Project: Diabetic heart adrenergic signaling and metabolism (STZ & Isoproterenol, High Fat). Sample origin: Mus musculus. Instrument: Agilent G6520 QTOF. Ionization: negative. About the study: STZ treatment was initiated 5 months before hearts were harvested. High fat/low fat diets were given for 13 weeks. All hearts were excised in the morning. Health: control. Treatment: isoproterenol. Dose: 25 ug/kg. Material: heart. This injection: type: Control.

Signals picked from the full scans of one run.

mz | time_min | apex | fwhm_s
308.977 | 19.05 | 9.0e3 | 12
71.008 | 19.07 | 1.7e4 | 17
565.023 | 19.07 | 9.3e3 | 12
308.975 | 19.07 | 9.1e3 | 12
314.949 | 19.08 | 8.9e3 | 26
560.056 | 19.26 | 1.8e4 | 10
138.970 | 19.33 | 4.9e3 | 17
96.962 | 19.35 | 8.2e3 | 16
401.006 | 19.36 | 7.3e3 | 7
192.976 | 19.38 | 4.5e3 | 10
170.995 | 19.40 | 9.9e4 | 9
326.944 | 19.40 | 1.8e4 | 9
343.003 | 19.40 | 1.5e4 | 8
212.949 | 19.40 | 5.9e3 | 9
248.969 | 19.41 | 5.4e3 | 10
784.118 | 19.43 | 3.8e4 | 13
265.028 | 19.45 | 1.5e4 | 9
172.996 | 19.48 | 4.7e3 | 9
259.008 | 19.50 | 6.0e4 | 11
228.999 | 19.51 | 3.9e4 | 10
210.988 | 19.51 | 4.4e3 | 8
382.082 | 19.58 | 6.3e4 | 9
357.071 | 19.60 | 1.9e4 | 27
266.925 | 19.60 | 4.6e3 | 7
309.086 | 19.61 | 4.9e3 | 10
664.090 | 19.63 | 4.3e4 | 9
322.028 | 19.65 | 8.2e3 | 9
709.082 | 19.66 | 7.7e3 | 7
323.012 | 19.70 | 4.6e4 | 9
306.059 | 19.70 | 1.3e4 | 17
304.045 | 19.70 | 8.4e3 | 10
611.119 | 19.71 | 2.0e5 | 11
305.052 | 19.71 | 1.6e4 | 12
649.072 | 19.71 | 1.0e4 | 11
633.099 | 19.73 | 2.2e4 | 12
288.932 | 19.76 | 6.9e3 | 11
232.911 | 19.80 | 1.2e4 | 14
244.999 | 19.93 | 4.9e3 | 9
230.983 | 19.93 | 4.6e3 | 8
383.992 | 19.96 | 1.2e4 | 21
579.965 | 19.98 | 5.5e3 | 18
694.092 | 19.99 | 4.9e4 | 18
368.019 | 19.99 | 2.9e4 | 21
715.071 | 19.99 | 2.6e4 | 19
501.988 | 19.99 | 2.2e4 | 19
361.056 | 19.99 | 1.3e4 | 21
450.011 | 19.99 | 4.8e3 | 20
346.039 | 20.01 | 8.1e5 | 21
424.013 | 20.01 | 2.7e4 | 20
403.995 | 20.01 | 1.2e4 | 20
1062.122 | 20.01 | 6.8e3 | 17
405.999 | 20.03 | 1.4e4 | 20
134.038 | 20.03 | 1.2e4 | 21
753.047 | 20.03 | 6.0e3 | 17
561.953 | 20.03 | 4.4e3 | 20
695.094 | 20.06 | 1.2e4 | 18
419.968 | 20.06 | 4.3e3 | 20
731.044 | 20.09 | 1.0e4 | 19
693.090 | 20.11 | 1.9e5 | 18
210.989 | 20.13 | 7.1e3 | 21
708.108 | 20.13 | 5.7e3 | 18
1040.140 | 20.13 | 4.8e3 | 16
444.012 | 20.19 | 6.8e4 | 7
558.040 | 20.19 | 2.3e4 | 79
465.992 | 20.19 | 1.6e4 | 8
503.977 | 20.19 | 1.3e4 | 7
481.965 | 20.19 | 5.9e3 | 7
563.962 | 20.21 | 8.1e3 | 7
112.929 | 20.23 | 1.5e4 | 13
198.906 | 20.29 | 8.6e3 | 39
232.893 | 20.29 | 4.4e3 | 24
176.925 | 20.36 | 9.2e3 | 33
334.862 | 20.36 | 6.3e3 | 31
216.915 | 20.38 | 1.4e4 | 35
174.936 | 20.39 | 1.2e4 | 54
236.890 | 20.46 | 1.6e4 | 40
254.899 | 20.46 | 9.1e3 | 40
194.933 | 20.46 | 4.7e3 | 24
78.953 | 20.48 | 4.9e3 | 47
296.856 | 20.53 | 7.7e3 | 41
314.872 | 20.59 | 9.6e3 | 42
294.866 | 20.87 | 6.7e3 | 29
234.901 | 20.91 | 1.7e4 | 37
312.875 | 20.92 | 9.7e3 | 27
252.910 | 20.92 | 5.7e3 | 35
306.061 | 21.11 | 6.2e3 | 36
208.922 | 21.30 | 4.6e3 | 26
232.911 | 21.34 | 2.5e4 | 26
286.897 | 21.37 | 7.6e3 | 25
362.034 | 21.50 | 6.3e4 | 7
384.015 | 21.50 | 6.4e3 | 7
710.069 | 21.54 | 6.8e3 | 7
502.972 | 21.57 | 9.9e3 | 8
424.998 | 21.59 | 1.1e4 | 13
406.981 | 21.59 | 6.8e3 | 15
347.023 | 21.60 | 4.0e5 | 15
695.059 | 21.60 | 3.9e4 | 11
717.040 | 21.60 | 1.0e4 | 12
404.979 | 21.60 | 5.9e3 | 16
135.022 | 21.62 | 5.7e3 | 15
